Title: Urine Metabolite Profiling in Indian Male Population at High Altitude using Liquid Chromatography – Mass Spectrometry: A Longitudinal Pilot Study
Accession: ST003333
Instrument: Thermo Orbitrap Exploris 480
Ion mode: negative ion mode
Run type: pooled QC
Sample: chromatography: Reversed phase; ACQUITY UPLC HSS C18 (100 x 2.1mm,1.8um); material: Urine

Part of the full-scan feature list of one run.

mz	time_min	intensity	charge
623.0248	1.04	3.2e6	-
210.0434	1.04	2.7e6	-
424.0476	1.06	1.2e7	1
124.9912	1.06	1.2e7	-
220.9754	1.06	1.1e7	-
503.0759	1.06	8.1e6	-
168.0175	1.06	8.0e6	-
203.9965	1.06	7.8e6	-
124.0150	1.06	5.9e6	-
433.0249	1.06	4.9e6	-
336.0454	1.06	4.5e6	-
392.0505	1.06	3.8e6	-
229.0207	1.06	3.5e6	-
183.0154	1.06	2.4e6	-
367.0263	1.06	2.3e6	-
433.0153	1.07	1.4e7	1
182.9963	1.07	9.4e6	1
120.9963	1.07	8.2e6	-
138.0193	1.07	6.5e6	-
221.0660	1.07	3.9e6	-
226.3878	1.07	3.5e6	-
129.0304	1.07	3.3e6	-
601.0417	1.07	3.3e6	-
399.1255	1.07	3.2e6	-
170.0453	1.07	2.7e6	-
231.0978	1.09	1.6e7	1
236.9702	1.09	1.2e7	1
240.0505	1.09	1.1e7	-
440.0101	1.09	3.9e6	-
225.0067	1.09	3.6e6	-
586.0553	1.09	3.2e6	-
241.0016	1.09	2.3e6	-
195.0326	1.10	1.4e7	1
223.0274	1.10	4.6e6	-
265.0556	1.10	3.8e6	-
471.1099	1.10	3.1e6	-
315.0572	1.10	3.0e6	-
344.1088	1.10	2.8e6	-
384.9364	1.10	2.3e6	-
126.0307	1.12	1.4e7	1
303.0824	1.12	1.3e7	1
285.0719	1.12	6.1e6	-
341.0363	1.12	4.1e6	1
293.0326	1.12	3.9e6	-
164.0573	1.12	3.4e6	-
442.0760	1.12	2.8e6	-
276.0538	1.12	2.1e6	-
401.0493	1.14	1.4e7	1
279.0712	1.14	8.6e6	-
175.0242	1.14	8.2e6	-
187.0242	1.14	7.6e6	-
151.0608	1.14	6.8e6	-
224.9703	1.14	6.5e6	-
135.0309	1.14	6.4e6	-
216.0982	1.14	6.2e6	-
237.0066	1.14	6.2e6	-
248.9678	1.14	3.4e6	-
157.0137	1.14	3.1e6	-
398.0497	1.14	2.9e6	-
270.9757	1.14	2.8e6	-
418.1089	1.15	1.4e7	1
160.0611	1.15	1.3e7	-
258.0610	1.15	1.3e7	1
203.9965	1.15	7.7e6	-
130.0507	1.15	6.9e6	1
188.0017	1.17	1.2e7	-
216.9087	1.17	1.2e7	-
516.0758	1.17	1.1e7	1
125.0242	1.17	8.1e6	-
117.0191	1.17	6.5e6	-
323.0432	1.17	5.8e6	-
448.0750	1.17	4.3e6	-
196.9226	1.17	2.8e6	-
180.0330	1.18	1.3e7	1
310.9681	1.18	1.1e7	-
288.9862	1.18	5.7e6	-
238.0383	1.18	5.6e6	1
405.0272	1.18	5.5e6	1
350.1080	1.18	3.7e6	-
232.8825	1.18	2.5e6	-
189.9810	1.18	2.4e6	-
387.0168	1.20	4.2e6	-
387.0337	1.20	3.2e6	-
413.0971	1.20	2.5e6	-
425.0639	1.20	2.3e6	-
115.0035	1.22	9.0e6	-
171.0406	1.22	5.4e6	-
151.0257	1.22	5.4e6	1
292.9575	1.22	3.9e6	-
369.0062	1.22	2.9e6	-
220.9866	1.23	7.7e6	-
472.0797	1.23	6.0e6	1
148.9910	1.23	2.5e6	-
164.0382	1.23	2.4e6	-
102.0559	1.23	2.2e6	-
151.0257	1.25	1.6e7	1
173.0925	1.25	7.6e6	-
374.1126	1.25	3.2e6	-
293.0327	1.27	1.5e7	1
285.0607	1.27	1.5e7	1
159.0658	1.27	2.9e6	-
359.0971	1.28	1.1e7	1
210.0434	1.28	5.6e6	-
173.0813	1.28	5.3e6	1
354.0270	1.28	5.0e6	-
190.9650	1.28	4.0e6	-
126.0307	1.30	1.4e7	-
103.0399	1.30	4.5e6	-
192.9806	1.30	3.8e6	-
221.0053	1.30	3.0e6	-
351.0378	1.30	2.6e6	-
178.9650	1.30	2.2e6	-
188.0559	1.31	1.1e7	-
171.0406	1.31	9.8e6	-
180.0521	1.31	7.4e6	-
167.0344	1.31	5.2e6	-
180.0660	1.31	5.1e6	-
218.0663	1.31	5.0e6	-
457.0644	1.31	4.0e6	-
236.0590	1.31	2.9e6	-
236.9703	1.31	2.9e6	-
159.0658	1.31	2.7e6	-
127.0511	1.31	2.4e6	-
286.1035	1.31	2.4e6	-
427.0174	1.33	6.3e6	1
424.0476	1.33	4.7e6	1
236.0781	1.33	3.6e6	-
189.0399	1.35	1.7e7	1
206.9962	1.35	9.6e6	-
329.0504	1.35	8.5e6	1
206.9598	1.35	8.1e6	-
147.0659	1.35	7.6e6	-
287.0399	1.35	5.5e6	1
245.1134	1.35	3.6e6	-
204.9805	1.35	2.4e6	-
105.0014	1.35	2.2e6	-
206.0485	1.36	1.8e7	-
174.0766	1.36	7.9e6	1
264.0538	1.36	7.7e6	-
120.0123	1.36	3.4e6	-
317.0980	1.36	3.4e6	-
248.0226	1.36	2.2e6	-
415.0650	1.36	2.2e6	-
418.0283	1.38	1.5e7	1
194.9268	1.38	1.3e7	-
344.0103	1.38	1.1e7	1
240.0505	1.38	4.7e6	-
401.0493	1.38	3.1e6	-
567.1117	1.38	3.1e6	-
280.0851	1.38	3.0e6	-
400.0177	1.38	2.7e6	-
449.1033	1.38	2.6e6	-
591.0611	1.38	2.4e6	-
285.0717	1.38	2.3e6	-
125.0242	1.40	7.7e6	1
303.0824	1.40	3.7e6	-
147.0295	1.41	1.7e7	-
188.0017	1.41	5.7e6	-
470.0416	1.41	5.2e6	-
544.0595	1.41	3.4e6	1
509.0258	1.41	2.3e6	-
320.9581	1.43	7.2e6	-
342.9399	1.43	4.7e6	-
317.0504	1.43	3.7e6	-
323.0180	1.43	3.0e6	-
194.9598	1.43	3.0e6	-
223.9905	1.43	2.9e6	-
468.9710	1.43	2.3e6	-
443.1075	1.43	2.2e6	-
263.0082	1.44	4.8e6	-
279.0712	1.44	3.5e6	-
345.1403	1.44	3.5e6	1
499.0682	1.44	2.7e6	-
543.0644	1.44	2.2e6	-
275.0698	1.44	2.2e6	-
154.9982	1.46	8.1e6	-
479.0155	1.46	7.1e6	1
484.0209	1.46	6.3e6	-
745.0511	1.46	5.8e6	1
220.9755	1.46	4.0e6	-
250.0746	1.46	3.0e6	-
373.0367	1.46	2.4e6	-
642.0783	1.48	1.0e7	1
903.1082	1.48	7.0e6	1
172.0610	1.48	4.1e6	-
418.1089	1.48	3.5e6	-
276.0174	1.48	2.9e6	-
260.0128	1.48	2.6e6	-
701.1217	1.48	2.6e6	1
536.0995	1.48	2.5e6	1
177.0398	1.49	4.1e6	-
1043.1122	1.49	3.1e6	1
782.0823	1.51	1.8e7	1
357.9895	1.51	1.6e7	1
197.0674	1.51	1.4e7	1
619.0193	1.51	8.6e6	1
543.0343	1.51	5.2e6	1
754.0873	1.51	4.2e6	-
230.0662	1.51	4.1e6	1
257.0771	1.51	4.0e6	-
880.0494	1.51	2.8e6	1
261.0220	1.51	2.6e6	-
580.0959	1.52	8.1e6	1
217.9758	1.52	5.8e6	-
282.0044	1.52	4.2e6	-
310.0229	1.52	2.9e6	-
591.0249	1.52	2.6e6	-
129.0554	1.52	2.5e6	-
147.0659	1.54	1.7e7	-
417.0331	1.54	6.2e6	1
379.9714	1.54	3.9e6	-
339.9789	1.54	3.5e6	-
384.0969	1.56	4.0e6	-
645.1273	1.56	3.5e6	1
482.0640	1.56	3.1e6	-
186.0766	1.56	2.9e6	-
727.0406	1.56	2.4e6	-
323.0180	1.57	4.7e6	-
466.0102	1.57	3.0e6	-
531.1053	1.57	2.3e6	-
133.0503	1.59	1.1e7	-
201.0874	1.59	3.3e6	-
117.0191	1.61	1.7e7	-
449.0314	1.61	6.7e6	-
323.9843	1.61	3.6e6	-
475.0470	1.61	3.0e6	1
534.0907	1.61	2.6e6	-
508.0751	1.61	2.4e6	-
311.9844	1.61	2.3e6	-
421.0368	1.62	5.5e6	-
165.0188	1.62	3.8e6	-
513.0538	1.62	2.5e6	-
381.9895	1.62	2.3e6	-
493.0576	1.64	1.3e7	1
426.0156	1.64	5.6e6	-
145.0502	1.64	4.5e6	-
447.0523	1.64	3.0e6	-
591.0251	1.64	2.3e6	-
465.0627	1.65	8.6e6	1
496.0571	1.65	8.1e6	1
176.9857	1.65	5.0e6	-
329.9948	1.65	4.8e6	-
563.0296	1.65	3.9e6	-
547.0348	1.65	2.9e6	-
449.0678	1.65	2.3e6	-
477.0626	1.65	2.3e6	-
142.0506	1.67	4.9e6	-
126.0306	1.69	1.4e7	-
173.0449	1.69	3.0e6	-
128.0350	1.70	1.7e7	-
143.0346	1.70	8.7e6	-
102.0559	1.70	8.5e6	1
303.0282	1.70	6.2e6	1
534.1558	1.70	5.4e6	-
479.1324	1.70	3.0e6	-
280.0851	1.70	3.0e6	1
126.0558	1.70	2.6e6	-
148.9910	1.70	2.2e6	-
271.0926	1.72	1.4e7	1
142.0506	1.72	5.2e6	-
369.0595	1.72	3.2e6	1
205.0710	1.72	3.0e6	-
317.0981	1.72	2.6e6	-
237.0066	1.72	2.5e6	-
100.0766	1.72	2.3e6	-
173.0926	1.74	1.6e7	1
535.1763	1.74	7.4e6	1
157.0766	1.74	7.3e6	1
193.0347	1.74	3.9e6	-
297.1181	1.74	3.0e6	-
216.1000	1.74	2.7e6	-
335.0520	1.74	2.6e6	-
208.0608	1.74	2.6e6	-
540.1817	1.75	1.1e7	1
431.2132	1.75	9.9e6	1
181.0712	1.75	5.5e6	-
422.0385	1.75	4.8e6	1
383.1180	1.75	4.4e6	1
317.0504	1.75	3.3e6	-
478.1848	1.75	3.0e6	1
644.1449	1.75	2.2e6	1
262.0746	1.77	9.4e6	1
116.0173	1.77	7.8e6	-
191.0191	1.77	7.3e6	1
320.0694	1.77	6.9e6	-
278.0694	1.77	6.8e6	1
264.0538	1.77	6.3e6	-
313.0702	1.77	5.1e6	1
155.0458	1.77	3.4e6	-
173.0449	1.77	3.2e6	-
552.2181	1.77	2.8e6	1
231.0978	1.77	2.5e6	-
173.9861	1.77	2.4e6	-
162.0225	1.79	1.2e7	-
307.9895	1.79	5.0e6	-
202.0173	1.79	4.3e6	-
117.0191	1.79	3.2e6	-
514.1516	1.79	2.9e6	-
434.1587	1.79	2.7e6	-
126.0307	1.80	1.3e7	-
445.0906	1.80	1.3e7	1
143.0346	1.80	8.9e6	1
196.0101	1.80	5.8e6	-
288.1192	1.80	5.1e6	1
289.0555	1.80	3.2e6	-
115.0095	1.80	2.3e6	-
417.1323	1.82	4.3e6	1
515.0992	1.82	3.2e6	-
280.0275	1.84	6.9e6	1
405.0959	1.84	6.6e6	-
607.1254	1.84	5.1e6	-
109.0293	1.84	4.2e6	-
267.0726	1.84	3.6e6	1
189.9852	1.84	3.1e6	-
202.9649	1.84	3.0e6	-
514.0643	1.84	2.8e6	-
123.0085	1.84	2.4e6	-
509.0592	1.84	2.3e6	-
220.9754	1.84	2.2e6	-
468.0623	1.84	2.2e6	-
195.8102	1.85	2.7e6	-
308.9347	1.85	2.6e6	-
286.9527	1.85	2.4e6	-
252.0730	1.85	2.4e6	-
635.0838	1.85	2.4e6	-
197.0674	1.87	1.3e7	1
371.0290	1.87	8.5e6	1
171.0657	1.87	4.9e6	-
480.0849	1.87	4.7e6	-
230.0662	1.87	4.3e6	-
197.8073	1.87	3.0e6	-
597.0903	1.87	2.7e6	-
543.0576	1.87	2.5e6	-
623.1202	1.87	2.2e6	-
396.0084	1.89	1.9e7	1
250.0382	1.89	1.8e7	1
138.0556	1.89	8.1e6	1
279.0031	1.89	4.1e6	-
372.0380	1.89	3.6e6	-
420.1067	1.89	3.1e6	-
283.0674	1.89	2.7e6	-
387.0238	1.90	6.5e6	-
234.0069	1.90	5.3e6	-
329.0868	1.90	4.8e6	1
530.0591	1.90	3.5e6	1
651.0786	1.90	3.3e6	1
535.0743	1.90	3.3e6	-
477.0800	1.90	3.1e6	1
205.9800	1.90	2.6e6	-
254.9807	1.90	2.3e6	-
427.0537	1.90	2.2e6	-
183.0485	1.92	1.5e7	1
138.0557	1.92	1.2e7	1
388.0331	1.92	1.2e7	1
436.1016	1.92	8.7e6	1
324.9295	1.92	3.9e6	-
432.9501	1.92	3.7e6	-
494.1069	1.92	2.7e6	1
293.0869	1.94	2.3e6	-
194.0486	1.95	1.4e7	1
112.0515	1.95	9.2e6	-
534.0319	1.95	5.3e6	1
103.0399	1.97	6.8e6	-
181.0712	1.97	5.1e6	-
426.0112	1.97	4.9e6	-
559.1652	1.97	2.5e6	-
213.0874	1.98	2.9e6	1
125.0242	2.00	1.1e7	-
202.0715	2.00	8.9e6	1
174.0766	2.00	6.2e6	-
301.0555	2.00	6.1e6	1
211.0717	2.00	3.8e6	-
216.9087	2.00	2.2e6	-
144.0299	2.02	8.7e6	1
200.0558	2.02	6.0e6	-
287.0698	2.02	3.1e6	1
373.0988	2.02	2.8e6	1
180.0515	2.02	2.3e6	-
357.0676	2.03	4.1e6	1
185.0926	2.03	3.1e6	-
249.0066	2.03	2.9e6	-
252.0539	2.05	6.2e6	1
188.0922	2.05	4.1e6	-
381.0484	2.05	3.9e6	-
267.1341	2.05	3.0e6	-
211.0370	2.05	2.4e6	-
178.0536	2.07	1.3e7	1
215.9965	2.07	3.5e6	-
204.0871	2.07	3.1e6	-
297.1182	2.07	2.7e6	1
233.0117	2.08	1.2e7	1
290.0331	2.08	8.3e6	1
131.0347	2.08	4.1e6	-
392.1185	2.08	4.0e6	-
115.0399	2.10	1.2e7	-
337.9976	2.10	3.8e6	-
290.0694	2.11	7.5e6	1
399.1079	2.11	5.6e6	-
459.0862	2.11	5.5e6	1
437.1043	2.11	2.5e6	-
